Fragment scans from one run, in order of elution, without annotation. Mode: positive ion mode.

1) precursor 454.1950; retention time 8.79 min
- +++ [over 50%]: 309.1803	353.1701
- ++ [10 to 50%]: 111.0089	123.0429	159.1187	215.1954	247.1476	248.2498	255.1014	275.1796	285.2383	310.7027	354.1791	410.1871	413.1952	413.2666	414.1923	414.2869

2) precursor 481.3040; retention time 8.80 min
- +++ [over 50%]: 275.1303	285.1453	307.2541	338.1868
- ++ [10 to 50%]: 101.0668	111.0469	209.1350	243.1396	245.1890	254.1969	317.2674	381.2311	399.1249	399.2949	409.2177	410.3004	421.2264	454.2175

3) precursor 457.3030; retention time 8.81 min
- +++ [over 50%]: 271.1664	271.1757
- ++ [10 to 50%]: 113.0932	163.0518	213.1685	217.0933	231.1458	259.1393	271.1951	275.1660	302.1945	303.1873	304.2031	335.1144	417.2110	430.7265	439.3044	440.3346

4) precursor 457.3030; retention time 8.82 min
- +++ [over 50%]: 271.1703
- ++ [10 to 50%]: 113.0997	137.1373	231.1412	247.1433	251.1842	259.1686	271.1834	272.1682	273.1850	417.1968	417.2748	439.3342	457.2998
- + [up to 10%]: 121.1097	163.1047	241.1602	302.1999

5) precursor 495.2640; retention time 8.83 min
- +++ [over 50%]: 495.2674
- ++ [10 to 50%]: 111.1091	128.1184	177.1119	193.0860	203.1047	217.0641	226.0420	272.1521	300.1338	315.1548	344.2213	362.2839	393.1289	403.2426	407.2354	435.4647	436.2502

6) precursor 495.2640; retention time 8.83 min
- +++ [over 50%]: 177.1684	240.0904	270.1322	288.0163	295.0769	327.1645	339.1024	415.1776	435.2285
- ++ [10 to 50%]: 80.9462	117.0738	144.0759	197.1943	213.1372	280.1432	299.1530	353.0438	424.2598

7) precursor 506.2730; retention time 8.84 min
- +++ [over 50%]: 291.1576	319.1592	351.1795
- ++ [10 to 50%]: 156.1469	259.1305	263.1630	305.1700	323.1858	337.2010	351.1940	352.1878	365.1882	365.2039	366.2206	383.2059
- + [up to 10%]: 305.1860	306.1808	320.1528

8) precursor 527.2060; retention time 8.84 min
- +++ [over 50%]: 200.1597	226.0666	265.1621	302.2565	311.2342	424.4489	486.2191	498.3179	499.7709	510.3062
- ++ [10 to 50%]: 223.0970	267.0874	327.0926	362.2182	384.1123	442.2821	451.2144	524.2620

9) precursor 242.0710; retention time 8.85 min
- +++ [over 50%]: 186.0936	214.0657	227.0723	227.0855	228.0865
- ++ [10 to 50%]: 70.9837	89.0774	131.0836	142.0504	145.0991	153.0682	180.0623	183.0841	184.1181	188.1220	201.0669	211.1043	213.0997

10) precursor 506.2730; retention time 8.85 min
- +++ [over 50%]: 291.1633	319.1577	351.1882
- ++ [10 to 50%]: 263.1688	273.1591	291.1526	292.1646	305.1707	319.1472	323.1879	333.1775	351.1758	352.1791	352.1960	365.2060	384.2181	429.2510
- + [up to 10%]: 259.1359

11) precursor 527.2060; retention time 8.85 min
- +++ [over 50%]: 144.0785	147.1109	172.0476	214.2332	281.1815	445.1571	467.3028	486.2420	486.3111
- ++ [10 to 50%]: 123.0793	223.0724	255.0819	291.1912	304.1533	440.1231	446.2042	468.3176	472.8102

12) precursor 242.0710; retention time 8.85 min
- +++ [over 50%]: 227.0810
- ++ [10 to 50%]: 212.0548	226.0681	228.0816	228.0948
- + [up to 10%]: 117.0775	119.0859	128.0638	141.0741	143.0888	149.0729	169.1055	173.0554	194.1014	197.0385	201.0628	214.0701	226.0820

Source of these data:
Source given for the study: cover crops
Study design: Root exudates of about 19 cover crop species were profiled by untapped LC-MS/MS in data-dependent acquisition mode. Each species has about three replicates, alongside pooled QC and blank samples. The design supports comparing exudate profiles between species.
Preparation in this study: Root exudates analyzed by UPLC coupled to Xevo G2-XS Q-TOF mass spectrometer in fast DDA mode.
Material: root exudate
Project: CoverCrop RootExudates LCMS/MS DDA
